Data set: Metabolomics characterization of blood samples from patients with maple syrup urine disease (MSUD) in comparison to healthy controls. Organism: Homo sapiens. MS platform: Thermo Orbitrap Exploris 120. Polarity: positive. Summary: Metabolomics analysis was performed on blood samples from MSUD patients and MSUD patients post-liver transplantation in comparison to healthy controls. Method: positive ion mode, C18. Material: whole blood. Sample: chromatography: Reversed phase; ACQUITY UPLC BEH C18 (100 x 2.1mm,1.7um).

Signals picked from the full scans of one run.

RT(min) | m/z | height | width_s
7.75 | 83.5396 | 3.7e6 | 6
7.75 | 119.9877 | 3.1e6 | 14
7.75 | 103.5516 | 2.0e6 | 5
7.75 | 136.0010 | 1.7e6 | 13
7.75 | 170.0261 | 1.5e6 | 5
7.75 | 102.0916 | 1.2e7 | 17
7.75 | 177.0970 | 1.2e6 | 5
7.75 | 208.9545 | 1.2e6 | 10
7.75 | 284.2854 | 1.2e6 | 10
7.75 | 472.3465 | 9.0e5 | 2
7.76 | 151.0430 | 1.8e6 | 9
7.77 | 387.1794 | 9.7e5 | 3
7.77 | 240.9527 | 8.2e5 | 6
7.78 | 84.0667 | 2.6e6 | 12
7.78 | 160.0176 | 1.3e6 | 6
7.78 | 281.1952 | 1.1e6 | 2
7.79 | 300.9462 | 9.7e5 | 7
7.79 | 141.0589 | 9.1e5 | 2
7.80 | 104.0617 | 6.5e6 | 6
7.80 | 284.0207 | 1.2e6 | 2
7.80 | 244.9980 | 1.1e6 | 10
7.80 | 92.0441 | 1.0e6 | 3
7.80 | 94.0393 | 7.8e5 | 2
7.80 | 95.0859 | 7.7e5 | 3
7.81 | 151.0279 | 2.3e6 | 3
7.81 | 170.1088 | 1.3e6 | 4
7.82 | 124.0437 | 4.2e6 | 7
7.82 | 104.0618 | 4.2e6 | 7
7.82 | 91.5454 | 7.8e5 | 5
7.84 | 142.0533 | 1.1e6 | 4
7.85 | 83.5405 | 1.7e6 | 9
7.86 | 118.0863 | 2.0e6 | 10
7.88 | 94.0648 | 1.7e6 | 7
7.89 | 88.0761 | 6.4e6 | 16
7.89 | 151.0422 | 1.4e6 | 4
7.89 | 90.5073 | 8.1e5 | 3
7.96 | 114.0735 | 7.9e6 | 13
